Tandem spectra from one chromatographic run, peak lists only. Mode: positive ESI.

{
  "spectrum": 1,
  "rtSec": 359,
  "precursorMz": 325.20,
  "moz": [109.1411,121.1572,123.0455,127.1544,137.1067,179.1316,181.1761,209.1803,225.0942,237.1562,251.1530,255.2339,261.2810,265.1726,267.1032,269.1680,279.2381,283.2465,289.2263,293.1558,307.2220,308.2539],
  "y": [6,5,12,5,10,7,5,6,5,5,8,5,5,12,22,5,19,5,14,11,100,8]
}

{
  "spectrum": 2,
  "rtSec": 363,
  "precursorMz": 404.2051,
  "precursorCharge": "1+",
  "moz": [97.0858,99.1006,113.1481,123.1038,147.0388,233.2292,251.0470,253.1031,267.1505,302.2058,323.3488,330.3583,341.1657,344.3636,359.1342,359.7370,369.2516,376.4014,386.3375,387.1872],
  "y": [1,1,2,2,2,2,3,5,2,1,1,1,13,2,100,4,4,2,10,81]
}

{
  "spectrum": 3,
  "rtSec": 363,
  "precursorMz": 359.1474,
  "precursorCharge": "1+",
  "moz": [91.0538,105.0331,191.1064,275.1769,302.1856,303.1890],
  "y": [100,8,1,2,39,25]
}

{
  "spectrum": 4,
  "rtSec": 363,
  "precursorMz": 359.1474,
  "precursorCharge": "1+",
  "moz": [81.0369,91.0896,97.0315,105.0434,109.1121,123.1519,127.0332,129.1001,145.0803,191.1387,195.2261,201.0945,219.0969,231.0689,249.1064,251.0900,267.0905,301.1901,302.2177,303.2206,341.1764,342.2369],
  "y": [2,27,10,7,4,2,30,3,18,2,3,3,9,8,33,100,49,2,51,51,42,3]
}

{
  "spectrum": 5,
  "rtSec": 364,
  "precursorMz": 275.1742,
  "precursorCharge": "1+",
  "moz": [135.1578,140.1821,149.0747,153.0592,169.1148,177.2109,187.1945,189.2082,191.2010,201.2382,205.1693,215.1304,217.0523,218.1520,219.1181,229.1251,231.2351,233.1321,239.1632,247.1600,257.1594,258.1017],
  "y": [5,6,16,29,10,5,7,5,7,6,7,17,19,5,100,20,11,14,10,15,93,24]
}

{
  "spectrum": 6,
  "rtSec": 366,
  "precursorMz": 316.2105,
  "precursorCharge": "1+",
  "moz": [102.0460,113.1218,141.1111,151.1991,176.1194,188.1579,211.1956,213.0529,216.1086,217.1103,239.1599,253.0857,256.2153,260.1550,270.1810,271.1335,272.0083,280.2868,281.1151,288.1188,298.1931,299.1477],
  "y": [4,4,3,3,7,3,8,16,42,3,6,52,4,9,6,23,3,4,15,3,31,100]
}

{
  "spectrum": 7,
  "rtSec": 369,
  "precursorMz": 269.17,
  "moz": [109.0827,123.0973,127.1014,137.1444,138.1721,153.0743,163.2081,165.1514,171.1057,191.1632,195.1657,205.1826,209.1666,211.2111,223.1880,227.1086,233.1685,237.1428,241.2189,251.1442,252.2121,254.0567],
  "y": [7,23,6,5,5,4,3,3,3,5,13,3,17,6,11,8,26,6,3,100,4,6]
}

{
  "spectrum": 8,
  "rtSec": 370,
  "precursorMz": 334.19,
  "moz": [97.1194,101.1165,111.1335,113.1265,115.1435,123.0613,149.0147,167.1758,169.0706,171.2232,250.1207,251.1751,260.2256,264.3086,271.0370,274.2339,278.3228,280.3511,299.2126,306.3082,316.2803,317.3423],
  "y": [10,10,6,11,10,5,10,7,8,9,33,16,6,9,6,5,5,6,6,9,100,33]
}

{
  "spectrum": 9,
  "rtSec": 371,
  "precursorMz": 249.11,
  "moz": [99.0882,121.1516,123.0739,127.0501,135.1177,149.0532,151.1933,161.1577,163.1936,175.0854,176.1462,179.0899,187.2278,189.1139,191.1681,193.1278,203.2045,205.2362,207.1735,213.1857,221.0905,231.1332],
  "y": [8,3,6,35,4,62,3,3,2,15,2,5,4,18,9,6,21,3,7,4,33,100]
}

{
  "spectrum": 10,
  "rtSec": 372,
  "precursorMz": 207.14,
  "moz": [57.0389,85.1099,107.1077,109.0767,111.0920,113.0807,119.1327,121.0449,124.0857,125.0858,133.1031,135.0537,137.1395,147.0910,149.0622,151.1966,163.1732,165.1613,171.1143,175.2141,179.1779,189.1147],
  "y": [7,4,2,5,2,5,5,9,2,2,9,5,11,8,40,16,11,17,2,1,19,100]
}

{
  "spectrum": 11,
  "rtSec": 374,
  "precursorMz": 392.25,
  "moz": [207.1124,224.1388,290.1845,292.2011,308.1959,374.2426,392.2531],
  "y": [2,1,2,2,100,50,50]
}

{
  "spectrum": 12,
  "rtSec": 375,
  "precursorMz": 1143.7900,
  "moz": [321.2472,386.1882,486.4606,604.6940,697.3348,741.4495,757.3812,775.4255,932.7251,1023.6891,1056.8524,1111.6874,1126.8783,1127.5365],
  "y": [9,38,42,32,31,32,24,46,7,31,92,24,100,39]
}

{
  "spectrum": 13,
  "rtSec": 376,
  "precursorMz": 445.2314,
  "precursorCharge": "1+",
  "moz": [195.0899,197.0562,239.1885,249.2132,253.1990,255.0901,269.1700,295.2461,297.2370,313.3495,329.1630,369.1052,371.2551,385.3169,387.2624,399.3003,413.3102,415.2167,426.3689,427.3253,428.3321,429.1369],
  "y": [27,18,44,26,21,83,30,22,19,56,100,20,76,66,23,19,18,45,20,92,46,75]
}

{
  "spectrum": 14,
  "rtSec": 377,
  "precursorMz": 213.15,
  "moz": [97.1023,113.0449,119.1039,123.0592,131.1162,135.1037,137.1589,138.0974,139.0924,149.1508,153.0706,155.1675,157.0986,167.0908,169.0948,171.1002,177.2036,181.2283,183.1780,185.0269,195.1324,196.2465],
  "y": [2,2,2,3,1,1,1,4,4,4,6,8,3,27,2,3,9,2,1,38,100,4]
}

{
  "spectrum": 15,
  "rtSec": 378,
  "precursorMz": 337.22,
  "moz": [109.0770,123.0697,165.1312,175.1519,179.2056,191.1754,203.2335,209.1992,221.0630,225.0999,253.1547,261.2649,263.2392,267.1983,277.1679,279.1602,291.2087,292.1920,301.1927,309.3232,319.2399,320.2097],
  "y": [5,7,3,4,5,5,4,5,6,4,5,4,5,6,8,15,8,26,12,4,100,86]
}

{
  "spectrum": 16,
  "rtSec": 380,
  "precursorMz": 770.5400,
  "moz": [227.2292,392.4297,394.3337,395.3455,409.2581,485.2861,535.3239,540.3793,543.2209,629.6657,707.5577,709.4742,725.4563,726.4982,731.2745,735.4207,739.5051,740.7159,741.4697,752.6198,753.5331,762.3488],
  "y": [11,20,63,85,12,12,12,11,17,30,12,20,18,14,11,48,29,70,40,66,100,29]
}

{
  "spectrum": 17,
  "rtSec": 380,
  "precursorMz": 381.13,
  "moz": [195.1057,209.1947,227.1838,228.1456,249.2251,265.1758,266.2453,267.2610,279.2126,293.2204,309.2072,310.1992,311.1715,321.3214,323.1899,335.2739,336.2175,345.3610,349.3737,362.2928,363.2637,364.3141],
  "y": [10,9,7,8,8,14,16,15,9,13,47,89,29,26,13,26,20,12,9,8,100,16]
}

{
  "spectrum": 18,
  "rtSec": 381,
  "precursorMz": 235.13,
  "moz": [95.0486,113.0592,119.0488,123.0801,135.0802,149.0593,151.0747,161.0959,165.0907,167.0698,175.1112,177.1270,179.0697,179.1060,189.0903,189.1270,193.1222,193.1579,217.0852,217.1217,217.1584,235.1324],
  "y": [4,100,4,3,5,13,3,4,5,20,7,4,11,5,5,13,4,3,16,42,6,91]
}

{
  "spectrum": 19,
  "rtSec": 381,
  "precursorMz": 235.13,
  "moz": [113.0659,119.0957,123.1185,135.1025,147.1221,149.1470,151.1949,161.1514,163.1857,165.0558,167.1709,175.1820,177.1708,179.1253,189.1670,191.0941,193.1431,199.2038,203.2481,207.1920,216.1462,217.1209],
  "y": [71,3,2,5,1,4,3,4,2,6,33,6,5,11,11,3,11,2,2,4,1,100]
}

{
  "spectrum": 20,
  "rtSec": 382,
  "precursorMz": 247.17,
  "moz": [124.0969,125.0677,135.0842,145.1146,147.1072,149.1242,151.0721,163.1998,173.1222,175.0876,177.1264,187.1177,189.1124,191.1307,201.1354,203.1666,205.1471,211.2470,217.1397,219.1343,229.1487,230.2267],
  "y": [2,9,7,2,3,17,6,4,13,5,9,13,28,36,24,10,28,3,3,30,100,2]
}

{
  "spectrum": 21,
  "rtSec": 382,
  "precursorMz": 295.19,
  "moz": [99.0900,107.0986,119.1553,123.0908,135.0978,139.1669,157.0302,159.1914,177.1504,179.1627,209.1033,211.1165,219.1255,221.1480,222.1354,235.1664,237.1245,239.1909,249.1694,259.2089,277.2598,278.1608],
  "y": [7,4,3,18,6,5,11,15,12,11,9,5,3,27,30,5,15,6,9,14,100,47]
}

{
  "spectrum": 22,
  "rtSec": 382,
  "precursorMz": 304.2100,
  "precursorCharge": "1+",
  "moz": [132.1018,149.0591,157.1985,219.1314,220.1101,220.1361,228.1408,233.1500,234.1541,276.1792,277.1811,286.1477,286.1820,286.7277,296.2741],
  "y": [3,3,2,3,3,4,2,8,16,11,100,2,4,2,2]
}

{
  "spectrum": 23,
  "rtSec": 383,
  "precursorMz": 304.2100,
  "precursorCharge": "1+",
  "moz": [97.0462,99.1057,111.0928,113.0400,123.1522,125.1056,127.0509,137.1168,169.0794,185.1710,211.0993,219.1216,233.2537,234.2139,237.1913,251.0443,268.1445,269.1460,276.1613,277.1551,286.1601,287.1270],
  "y": [17,16,12,25,11,10,11,9,44,8,62,7,8,12,16,19,9,33,8,31,80,100]
}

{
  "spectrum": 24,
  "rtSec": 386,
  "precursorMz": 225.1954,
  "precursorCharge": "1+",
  "moz": [99.1219,109.0831,112.1502,113.1044,123.1143,126.0967,137.1450,138.0955,147.1701,149.1215,155.1329,165.1131,167.1829,169.1547,179.1752,183.1304,189.1779,193.2343,197.1322,207.1774,208.1849],
  "y": [3,2,2,1,2,4,1,3,1,3,100,3,4,2,4,1,6,1,3,28,11]
}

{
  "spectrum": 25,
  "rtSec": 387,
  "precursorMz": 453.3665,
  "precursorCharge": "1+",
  "moz": [208.1831,210.1742,226.1740,227.1949,228.2596,244.1544,244.8879,393.2292,408.2927,417.3834,418.3311,435.3593,436.3211],
  "y": [4,66,23,34,1,28,1,2,4,9,5,100,23]
}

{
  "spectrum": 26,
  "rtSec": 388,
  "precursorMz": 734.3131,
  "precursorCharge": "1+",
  "moz": [133.0853,171.1375,184.0730,195.9060,386.6735,394.9570],
  "y": [11,100,17,4,4,3]
}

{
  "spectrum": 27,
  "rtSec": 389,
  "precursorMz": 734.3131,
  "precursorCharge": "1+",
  "moz": [171.1563,358.2516,359.3233,547.1213,548.9499,549.5676,628.4266,636.5110,676.3694,678.1630,681.5046,688.9197,698.4884,699.5614,702.4373,704.4227,712.0394,716.5461,717.4949,718.3176,725.2275,725.9895],
  "y": [9,6,17,8,4,26,3,6,5,4,4,5,6,11,7,12,5,29,100,4,4,4]
}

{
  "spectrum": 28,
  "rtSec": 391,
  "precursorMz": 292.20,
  "moz": [113.1429,123.1572,131.1309,149.1061,150.1745,170.1436,178.9823,180.1077,192.1149,209.1473,210.1101,218.2091,219.0846,221.1782,222.1564,234.2523,235.1629,236.1122,246.2237,250.2180,274.1919,275.1155],
  "y": [6,9,12,6,5,8,6,6,5,100,28,12,8,6,8,8,12,23,5,6,85,60]
}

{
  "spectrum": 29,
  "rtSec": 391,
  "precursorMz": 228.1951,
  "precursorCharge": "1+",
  "moz": [93.0692,95.0850,97.1006,109.1008,111.0801,119.0851,121.1006,123.1164,133.1008,135.1164,137.0959,147.1166,149.1320,151.1116,151.1477,165.1635,175.1476,193.1581,200.2007,210.1847,211.1688,228.1949],
  "y": [7,56,19,50,9,12,6,9,18,7,11,10,9,7,14,9,100,59,6,60,47,80]
}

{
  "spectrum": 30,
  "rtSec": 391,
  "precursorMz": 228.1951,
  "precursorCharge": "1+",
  "moz": [109.1236,115.0833,130.1389,135.1595,155.1677,170.1151,172.2079,175.1396,193.2068,200.2191,210.2352,211.1711],
  "y": [2,2,1,1,1,1,2,31,66,2,21,100]
}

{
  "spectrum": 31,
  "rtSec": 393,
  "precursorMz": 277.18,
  "moz": [123.0715,137.0736,149.0780,155.0976,163.1229,165.0622,177.2043,181.2081,189.1945,193.1154,203.1317,205.1808,217.1656,219.1208,221.1172,231.1119,235.1069,241.1837,245.2347,247.1382,249.1737,259.1417],
  "y": [4,7,13,21,3,5,4,4,3,5,13,4,9,11,76,8,5,6,4,3,8,100]
}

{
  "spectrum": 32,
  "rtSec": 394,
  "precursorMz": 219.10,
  "moz": [57.0383,111.1298,121.1387,123.1672,135.1200,145.1096,147.1320,149.1346,161.1895,163.1149,173.1496,175.1844,177.1010,191.2083,192.1653,201.1599],
  "y": [3,2,3,5,12,3,2,15,15,6,15,8,14,22,9,100]
}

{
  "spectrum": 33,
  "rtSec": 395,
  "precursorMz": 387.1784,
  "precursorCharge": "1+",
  "moz": [97.0497,105.0955,108.9978,119.0353,127.0247,137.0952,145.0066,203.1716,215.1847,233.0849,245.1386,263.1032,265.0961,281.0919,331.1821,369.2076,370.3047],
  "y": [4,100,3,6,16,2,4,3,1,5,4,15,10,47,45,6,1]
}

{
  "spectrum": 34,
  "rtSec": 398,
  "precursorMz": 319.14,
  "moz": [123.0698,149.1115,181.1288,191.2060,213.0972,219.1356,221.1135,233.1366,235.0637,243.1809,245.1650,249.1618,251.0922,259.1980,261.2243,263.2193,273.0679,277.2384,283.2582,291.1940,301.1712,302.1754],
  "y": [5,9,4,5,5,9,10,8,6,4,5,34,9,7,10,5,100,12,9,8,77,13]
}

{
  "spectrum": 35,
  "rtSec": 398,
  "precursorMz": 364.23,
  "moz": [97.0626,123.0804,126.0906,140.1430,141.0908,149.0588,224.1859,280.1644,289.2332,291.8626,292.2011,304.2290,308.1959,319.2743,332.2709,333.6596,344.3395,346.2477,347.2563],
  "y": [2,3,2,40,2,3,4,18,2,2,12,5,13,4,3,2,2,100,6]
}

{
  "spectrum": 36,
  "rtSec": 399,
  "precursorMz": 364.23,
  "moz": [99.0553,123.1379,127.0602,140.1074,157.1387,225.1904,251.2562,277.2167,280.2017,292.1890,304.3073,305.2443,306.3094,308.2266,318.2837,319.2630,322.2832,328.2132,329.3313,332.3410,346.2464,347.2865],
  "y": [2,2,2,6,2,2,2,2,4,7,5,3,2,6,4,7,3,3,2,5,100,11]
}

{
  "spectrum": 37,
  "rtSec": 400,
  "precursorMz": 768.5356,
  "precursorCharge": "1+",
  "moz": [263.1572,292.1888,293.1914,324.7045,331.2552,374.3005,375.3636,376.3214,377.1921,392.2194,393.3508,396.1900,398.3354,493.4679,551.3409,606.5504,669.3107,683.3702,715.4517,738.4692,750.7941,751.5483],
  "y": [3,13,9,3,3,8,8,27,10,50,100,2,3,3,3,3,2,2,3,4,33,42]
}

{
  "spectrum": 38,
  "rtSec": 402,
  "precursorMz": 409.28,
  "moz": [123.1232,277.1666,279.2881,292.2803,293.2381,309.2159,333.3878,335.2773,336.2580,337.2958,339.3355,349.2754,351.3947,361.3762,363.3535,390.3132,391.3453,392.2834,394.3737],
  "y": [1,2,1,6,8,4,2,2,1,1,2,2,2,2,1,1,16,100,1]
}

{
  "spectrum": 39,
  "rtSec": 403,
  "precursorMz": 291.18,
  "moz": [123.1186,149.0479,151.1304,163.1694,169.1171,177.1323,179.0818,189.1280,193.2332,209.1462,215.1331,217.1941,221.1326,231.2014,233.1351,235.0667,245.2456,249.1678,255.1729,263.0901,273.1916,274.2790],
  "y": [9,14,8,12,19,6,10,6,5,14,5,7,32,13,17,47,15,9,11,6,100,14]
}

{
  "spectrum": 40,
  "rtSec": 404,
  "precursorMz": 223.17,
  "moz": [99.0699,100.1310,101.1154,113.1152,123.1040,127.0836,139.0956,147.1144,149.0792,153.0272,161.2049,163.1633,165.1515,166.1044,167.1902,177.1459,179.1644,181.1200,187.1258,191.1018,205.1567,207.0771],
  "y": [5,4,5,2,15,6,4,15,21,4,7,10,27,2,11,15,8,16,14,6,100,2]
}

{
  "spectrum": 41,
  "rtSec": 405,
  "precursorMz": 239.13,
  "moz": [109.1148,113.0666,115.1187,117.1163,123.0879,125.1464,127.1306,151.1691,155.1937,163.0996,167.1121,169.1221,177.2154,179.1978,183.1407,193.1535,195.1762,203.1971,207.1692,211.1530,221.1923,222.2317],
  "y": [4,5,1,1,7,3,5,3,4,28,3,2,3,6,5,9,3,16,3,8,100,7]
}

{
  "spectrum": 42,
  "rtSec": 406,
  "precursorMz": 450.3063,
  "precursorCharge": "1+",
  "moz": [99.0495,113.1162,123.1187,157.1748,337.3112,366.3111,369.2451,374.2794,376.3772,377.3469,387.3204,390.1429,392.2729,393.1601,394.1382,399.2483,405.3118,414.2364,415.2344,431.4787,432.3149,433.2780],
  "y": [9,6,7,5,5,7,5,6,26,49,5,6,100,8,11,9,8,6,16,10,56,95]
}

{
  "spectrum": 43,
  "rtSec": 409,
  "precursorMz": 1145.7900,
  "moz": [431.2793,649.4626,651.0706,700.4921,862.6507,867.5677,879.5574,880.7509,909.5120,916.9039,928.5662,944.8007,971.6342,995.3746,999.7787,1044.3854,1072.3829,1087.5139,1116.3429,1118.5511,1127.5831,1128.7485],
  "y": [10,9,13,10,17,12,14,15,13,9,15,19,17,11,19,13,15,11,9,10,30,100]
}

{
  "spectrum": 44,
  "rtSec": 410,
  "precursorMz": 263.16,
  "moz": [113.0907,123.1096,135.0918,141.0997,149.1007,151.1274,163.1743,167.1486,177.1269,187.1047,189.1415,201.1752,203.2251,205.2095,207.0730,217.1365,219.1584,221.1909,225.2361,227.2042,235.1302,245.1710],
  "y": [7,6,3,26,36,4,3,3,6,3,15,5,6,8,5,18,4,5,6,5,19,100]
}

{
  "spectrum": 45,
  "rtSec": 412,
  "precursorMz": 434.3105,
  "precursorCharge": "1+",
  "moz": [123.1289,141.1325,153.1202,157.1937,171.1612,225.2842,332.3456,333.2868,350.3321,366.3777,371.2464,376.3801,383.2942,387.4242,388.2546,389.1868,398.2221,399.1902,406.3650,415.3404,416.3192,417.2306],
  "y": [5,6,4,5,3,5,4,5,4,3,12,100,4,6,16,34,6,9,7,9,45,33]
}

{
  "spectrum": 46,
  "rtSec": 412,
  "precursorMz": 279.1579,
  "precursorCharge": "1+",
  "moz": [149.0480,203.2540,205.0456,219.1536,221.2352,223.1588,233.2307,243.1549,261.1584],
  "y": [19,3,100,1,3,1,2,2,15]
}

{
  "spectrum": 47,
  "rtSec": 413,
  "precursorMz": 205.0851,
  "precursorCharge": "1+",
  "moz": [57.0558,81.0831,97.1059,125.1098,131.0806,133.1790,135.0625,137.1048,145.1216,147.0971,149.0695,159.1032,161.2027,163.2006,163.9669,177.2085,187.2330,188.1613],
  "y": [3,1,1,1,5,4,34,16,3,12,100,10,15,41,1,29,85,4]
}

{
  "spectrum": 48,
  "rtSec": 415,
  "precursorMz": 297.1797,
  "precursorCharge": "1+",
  "moz": [102.1007,109.0849,123.1185,140.1485,151.1572,165.1633,175.0690,195.1848,196.1091,224.2355,227.1620,233.2024,237.3011,239.1711,243.2049,251.2521,253.1751,255.1988,261.2301,269.2162,279.2044,280.2309],
  "y": [12,1,2,2,1,2,3,6,100,2,2,4,1,1,2,4,20,1,6,2,58,8]
}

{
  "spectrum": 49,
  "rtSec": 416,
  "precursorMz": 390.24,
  "moz": [169.0725,223.0860,288.3100,306.1914,307.1425,334.2767,362.2786,371.4133,372.2714,373.2638],
  "y": [1,5,1,100,16,2,5,1,9,3]
}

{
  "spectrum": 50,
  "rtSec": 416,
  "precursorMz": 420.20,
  "moz": [97.1304,99.0478,113.0650,123.1008,157.0455,283.0804,292.1226,304.1838,318.1707,336.2062,362.3154,369.2823,374.3414,375.3031,376.3394,384.2174,385.2822,392.3353,402.2967,403.2182,405.2376,411.6692],
  "y": [2,3,2,4,2,5,3,2,6,8,2,2,2,2,2,2,7,3,40,100,2,4]
}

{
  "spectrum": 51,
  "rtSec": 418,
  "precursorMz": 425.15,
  "moz": [123.1125,210.2333,235.2153,289.1201,293.2560,323.2772,337.1490,341.1678,351.2546,353.3834,365.3126,367.2789,378.2782,379.3356,380.2726,390.3072,393.3644,395.0483,406.4605,407.3433,408.3067,409.2293],
  "y": [2,2,1,1,2,2,1,5,4,2,3,2,2,4,2,7,1,2,4,20,100,2]
}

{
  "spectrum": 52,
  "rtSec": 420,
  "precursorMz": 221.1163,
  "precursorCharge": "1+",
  "moz": [99.0437,121.0645,133.1005,135.0805,137.0594,149.0595,151.0744,151.1114,161.0958,163.1115,165.0543,165.0924,175.0756,175.1113,177.0912,179.0705,179.1064,193.0857,193.1219,203.1064,203.1424,221.1169],
  "y": [3,1,1,1,3,20,1,1,1,1,29,1,1,2,1,1,17,5,6,9,1,100]
}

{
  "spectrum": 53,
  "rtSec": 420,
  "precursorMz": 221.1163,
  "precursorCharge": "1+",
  "moz": [56.9512,99.0680,109.1327,119.0735,123.0092,125.1208,133.1245,147.1105,149.0758,151.1384,161.1131,163.1390,165.0850,165.9354,175.1857,177.1490,179.1160,193.1899,203.1392],
  "y": [2,19,2,1,1,2,1,2,20,3,3,8,100,1,4,3,13,7,60]
}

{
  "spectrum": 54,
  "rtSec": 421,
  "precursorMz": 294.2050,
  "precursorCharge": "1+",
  "moz": [175.9680,209.1053,210.1130,221.1369,238.1611,258.1078,259.1697,277.1690],
  "y": [1,2,3,84,2,1,1,100]
}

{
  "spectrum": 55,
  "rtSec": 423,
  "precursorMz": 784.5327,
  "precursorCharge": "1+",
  "moz": [199.0981,392.3092,393.1771,398.3461,407.2988,408.3458,409.3153,524.4603,577.7235,599.5767,601.4047,673.5812,697.6120,732.9639,749.4089,753.5118,754.9598,755.5916,766.4088,767.4602,768.1859,776.3889],
  "y": [10,7,15,15,12,61,100,7,10,24,9,7,12,7,26,8,91,7,32,64,7,17]
}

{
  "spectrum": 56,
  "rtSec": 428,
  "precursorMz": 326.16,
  "moz": [207.1960,228.2109,243.0745,251.0135,252.2110,253.2214,266.2783,267.2084,268.2919,269.2244,270.1952,279.2494,280.2777,281.2115,284.3118,290.3010,291.2506,293.7635,298.2195,307.3847,308.2296,309.2711],
  "y": [13,6,24,21,7,5,7,5,16,5,6,5,17,18,7,13,6,6,4,10,100,58]
}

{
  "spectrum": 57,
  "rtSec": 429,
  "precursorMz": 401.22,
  "moz": [91.0069,129.1013,183.1492,201.0949,255.2224,265.1236,273.2408,293.0636,299.3711,301.2306,309.0969,311.1403,327.2161,329.1342,329.7550,331.0944,341.2621,355.2686,356.2653,365.2651,383.1793,384.2804],
  "y": [3,7,4,98,6,19,2,8,3,4,3,20,2,100,3,3,4,3,3,3,68,5]
}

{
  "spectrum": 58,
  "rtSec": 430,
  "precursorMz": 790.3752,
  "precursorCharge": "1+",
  "moz": [95.0851,97.1006,109.1009,111.1162,117.0906,135.1166,184.0716,242.7485,247.2411,265.2521,267.2662,304.3285,339.2885,341.3049,352.2831,356.9595,398.2407,399.2433,414.2365,415.2397,420.9176,605.5488],
  "y": [4,3,5,3,4,3,2,2,2,8,3,2,3,5,6,2,13,14,6,7,2,100]
}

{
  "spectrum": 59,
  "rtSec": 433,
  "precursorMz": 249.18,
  "moz": [99.1171,109.1250,127.0705,135.0895,149.0539,151.1974,161.1356,163.1808,175.1472,176.1420,177.1575,179.0699,187.2368,189.1764,191.1696,193.1395,203.1825,207.1600,213.1718,217.1370,221.1774,231.1961],
  "y": [4,5,40,6,8,2,4,3,10,3,2,7,2,8,8,7,15,4,3,3,6,100]
}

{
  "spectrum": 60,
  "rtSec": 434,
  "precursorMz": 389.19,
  "moz": [105.0604,106.0351,107.0234,119.0582,126.9796,128.0733,129.0412,263.1143,264.0717,265.1678,266.1138,267.1054,271.1359,281.1067,282.0877,283.0693,329.3271,330.3350,332.1562,333.1442,371.2221,372.2155],
  "y": [100,67,18,8,15,8,6,6,12,18,7,13,8,6,29,37,8,9,12,66,66,16]
}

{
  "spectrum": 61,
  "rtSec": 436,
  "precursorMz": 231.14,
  "moz": [109.0906,121.1207,123.1215,133.1645,135.0607,147.1566,149.1094,159.1558,161.0987,166.1837,171.0930,173.0981,175.0230,185.1402,187.2157,189.1883,195.2096,201.1204,203.0855,203.7615,213.0954,214.1656],
  "y": [30,6,13,4,35,6,24,4,19,3,7,17,100,7,23,48,3,3,70,4,55,6]
}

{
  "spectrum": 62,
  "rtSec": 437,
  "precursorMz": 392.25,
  "moz": [207.1123,224.1389,290.1847,308.1957,374.2425,392.2530],
  "y": [2,1,2,100,49,49]
}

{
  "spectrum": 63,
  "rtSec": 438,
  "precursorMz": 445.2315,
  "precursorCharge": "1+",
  "moz": [197.1635,209.1561,227.1490,239.2614,253.2417,255.1827,303.2675,311.3776,357.1813,371.2812,385.2440,387.3893,388.2177,389.1937,403.1887,409.1167,413.0317,415.0895,417.3498,427.3152,428.2473,429.1178],
  "y": [9,9,9,9,10,19,11,19,10,25,13,21,12,12,12,11,17,15,14,100,50,60]
}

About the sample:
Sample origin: Homo sapiens
Acquired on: LTQ Orbitrap Velos
Preparation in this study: MPLEx chloroform/methanol extraction, lipid (organic) phase analysed by LC-MS/MS on LTQ Orbitrap Velos, HSS T3 column, positive mode.
Study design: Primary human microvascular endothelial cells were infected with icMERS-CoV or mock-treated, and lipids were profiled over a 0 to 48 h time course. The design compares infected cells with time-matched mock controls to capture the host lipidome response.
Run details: material: primary human microvascular endothelial cells; time: 12 h; extract: MPLEx chloroform phase (lipids); method: lipidomics, positive mode, HSS T3 column, LTQ Orbitrap Velos; treatment: icMERS-CoV infection
Data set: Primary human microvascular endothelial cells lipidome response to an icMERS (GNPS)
